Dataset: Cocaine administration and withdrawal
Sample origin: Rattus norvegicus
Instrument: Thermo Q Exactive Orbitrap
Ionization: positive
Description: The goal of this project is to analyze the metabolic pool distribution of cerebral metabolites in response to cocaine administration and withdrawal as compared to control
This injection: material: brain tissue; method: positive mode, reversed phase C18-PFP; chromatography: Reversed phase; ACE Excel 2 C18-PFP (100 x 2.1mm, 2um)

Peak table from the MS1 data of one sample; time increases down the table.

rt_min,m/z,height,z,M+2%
2.37,295.1,6.2e4,1,-
2.37,445.0,4.3e4,-,-
2.37,430.9,3.5e4,-,-
2.38,469.2,4.6e4,-,-
2.38,176.1,4.5e4,-,-
2.38,159.1,3.8e4,-,-
2.38,515.0,3.5e4,1,-
2.39,172.1,5.9e4,-,-
2.39,137.2,4.3e4,-,-
2.39,173.1,3.6e4,-,-
2.39,558.0,3.1e4,-,-
2.39,155.1,2.9e4,-,-
2.39,697.4,7.1e4,-,-
2.40,813.4,8.9e4,-,-
2.40,975.8,6.8e4,-,-
2.40,440.8,5.8e4,-,-
2.40,610.4,5.0e4,-,-
2.40,303.3,3.0e4,-,-
2.41,145.2,1.1e5,-,-
2.41,292.4,4.7e4,-,-
2.41,80.3,4.0e4,-,-
2.41,162.0,3.6e4,-,-
2.42,181.0,9.6e4,-,-
2.42,248.1,3.0e4,-,-
2.42,87.2,6.4e4,-,-
2.43,344.8,5.7e4,-,-
2.43,743.3,3.6e4,-,-
2.43,686.3,3.0e4,-,-
2.44,395.5,1.2e5,-,-
2.44,526.6,5.1e4,-,-
2.44,627.2,4.3e4,-,-
2.44,523.1,3.4e4,-,-
2.44,527.0,1.4e5,-,-
2.44,262.1,1.0e5,1,11
2.44,195.1,7.6e4,-,-
2.44,616.7,7.1e4,-,-
2.44,212.9,3.9e4,-,-
2.44,529.3,3.1e4,-,-
2.45,976.2,6.2e4,-,-
2.45,610.6,4.7e4,1,-
2.45,105.1,4.2e4,-,-
2.45,542.8,3.2e4,-,-
2.46,813.0,1.2e5,1,-
2.46,413.0,1.1e5,1,-
2.46,375.1,1.1e5,1,-
2.46,650.7,6.9e4,-,-
2.46,697.6,3.2e4,1,22
2.46,356.2,3.1e4,1,-
2.47,813.6,1.2e5,-,-
2.47,283.2,5.2e4,-,-
2.47,305.2,4.6e4,-,-
2.47,503.1,3.8e4,-,-
2.47,518.5,3.3e4,-,-
2.47,795.0,1.2e5,-,-
2.47,642.9,8.0e4,-,-
2.47,253.8,6.1e4,-,-
2.47,482.5,5.6e4,-,-
2.47,545.4,4.2e4,-,-
2.47,670.3,4.0e4,1,25
2.47,652.1,3.8e4,-,-
2.47,609.3,3.4e4,-,-
2.48,596.8,1.3e5,1,14
2.48,224.1,8.3e4,-,-
2.48,194.1,8.0e4,-,-
2.48,237.0,7.8e4,1,-
2.48,314.1,7.7e4,1,-
2.48,160.1,6.1e4,-,-
2.48,654.7,4.1e4,1,-
2.48,161.1,3.0e4,-,-
2.49,494.8,7.4e4,-,-
2.49,439.5,3.0e4,-,-
2.49,571.5,1.0e5,-,-
2.49,354.1,9.1e4,1,-
2.49,457.4,5.2e4,-,-
2.49,761.4,4.4e4,-,-
2.49,360.2,3.3e4,-,-
2.50,370.3,3.9e4,-,-
2.50,595.7,3.8e4,-,-
2.50,212.2,3.4e4,-,-
2.50,487.6,3.0e4,-,-
2.51,218.1,5.8e4,-,-
2.51,649.7,4.0e4,-,-
2.51,453.1,3.0e4,-,-
2.51,653.1,1.5e5,1,-
2.51,228.2,6.6e4,-,-
2.51,307.1,5.3e4,-,-
2.51,565.5,3.0e4,-,-
2.52,487.2,7.3e4,-,-
2.52,458.1,4.0e4,1,-
2.53,95.5,1.1e5,-,-
2.53,622.1,3.9e4,-,-
2.53,775.5,3.0e4,-,-
2.53,486.2,4.3e4,-,-
2.53,348.2,4.2e4,-,-
2.54,199.0,6.6e4,-,-
2.54,214.0,5.1e4,-,-
2.54,305.2,5.0e4,1,-
2.54,797.4,4.5e4,-,-
2.54,179.2,4.1e4,-,-
2.55,402.5,5.2e4,-,-
2.55,597.9,1.3e5,-,-
2.55,414.1,1.2e5,-,-
2.55,612.2,4.5e4,-,-
2.55,249.2,3.9e4,-,-
2.55,539.1,3.6e4,-,-
2.55,407.0,3.5e4,-,-
2.55,736.3,3.0e4,1,-
2.56,536.2,1.2e5,1,25
2.56,553.2,6.0e4,1,-
2.56,649.2,5.8e4,-,-
2.56,449.9,5.7e4,-,-
2.56,192.2,5.6e4,-,-
2.56,398.3,4.6e4,-,-
2.56,609.3,4.0e4,-,-
2.56,516.9,3.6e4,-,-
2.57,552.5,1.4e5,-,-
2.57,365.0,1.4e5,-,-
2.57,363.3,1.2e5,-,-
2.57,572.0,1.2e5,-,-
2.57,557.7,9.9e4,-,-
2.57,557.0,7.5e4,-,-
2.57,558.8,7.4e4,1,-
2.57,390.1,7.2e4,-,-
2.57,630.3,6.2e4,-,-
2.57,349.0,5.9e4,-,-
2.57,593.8,4.4e4,-,-
2.57,670.8,4.2e4,-,-
2.57,842.6,4.0e4,-,-
2.57,441.0,4.0e4,-,-
2.57,438.1,3.5e4,-,-
2.57,637.2,3.5e4,1,-
2.57,692.2,3.5e4,-,-
2.57,286.1,3.4e4,-,-
2.57,689.3,3.3e4,-,-
2.57,436.3,3.1e4,-,-
2.57,711.4,3.0e4,-,-
2.57,445.9,1.2e5,-,-
2.57,535.8,1.1e5,-,-
2.57,724.0,1.0e5,-,-
2.57,439.1,9.9e4,-,-
2.57,151.2,9.5e4,-,-
2.57,630.6,7.6e4,1,-
2.57,556.4,7.2e4,-,-
2.57,566.3,6.7e4,-,-
2.57,300.0,6.6e4,-,-
2.57,843.2,6.4e4,1,-
2.57,190.2,5.9e4,-,-
2.57,381.0,5.8e4,-,-
2.57,440.0,5.7e4,-,-
2.57,483.4,5.3e4,1,-
2.57,366.5,4.9e4,-,-
2.57,431.1,3.6e4,-,-
2.57,840.3,3.4e4,-,-
2.57,543.2,3.4e4,-,-
2.57,258.1,3.3e4,-,-
2.57,761.1,3.2e4,-,-
2.57,643.8,3.1e4,-,-
2.57,399.3,3.0e4,-,-
2.57,579.1,2.9e4,-,-
2.58,167.2,1.2e5,-,-
2.58,375.0,8.4e4,-,-
2.58,351.0,6.6e4,-,-
2.58,374.2,5.9e4,-,-
2.58,545.6,5.9e4,-,-
2.58,768.0,5.8e4,-,-
2.58,597.5,5.3e4,-,-
2.58,596.5,4.9e4,-,-
2.58,696.2,4.0e4,-,-
2.58,602.3,3.6e4,-,-
2.58,565.1,3.6e4,-,-
2.58,582.9,3.4e4,-,-
2.58,501.2,3.0e4,-,-
2.58,435.2,3.0e4,-,-
2.59,444.7,1.2e5,-,-
2.59,573.2,9.1e4,-,-
2.59,577.0,8.3e4,1,-
2.59,590.8,7.8e4,-,-
2.59,589.9,7.4e4,-,-
2.59,591.8,6.9e4,-,-
2.59,584.2,6.6e4,-,-
2.59,728.7,6.5e4,1,-
2.59,634.1,6.3e4,-,-
2.59,443.9,6.0e4,-,-
2.59,817.4,5.5e4,1,-
2.59,589.0,4.9e4,-,-
2.59,634.8,4.8e4,-,-
2.59,206.2,4.7e4,-,-
2.59,405.1,4.3e4,-,-
2.59,803.3,3.8e4,1,-
2.59,938.6,3.6e4,-,-
2.59,760.6,3.5e4,-,-
2.59,601.7,3.4e4,-,-
2.59,456.2,3.0e4,-,-
2.60,606.9,1.0e5,1,-
2.60,316.0,7.9e4,1,-
2.60,367.1,6.7e4,-,-
2.60,667.6,6.5e4,1,-
2.60,622.9,5.7e4,1,-
2.60,614.8,5.6e4,-,-
2.60,768.4,5.5e4,1,-
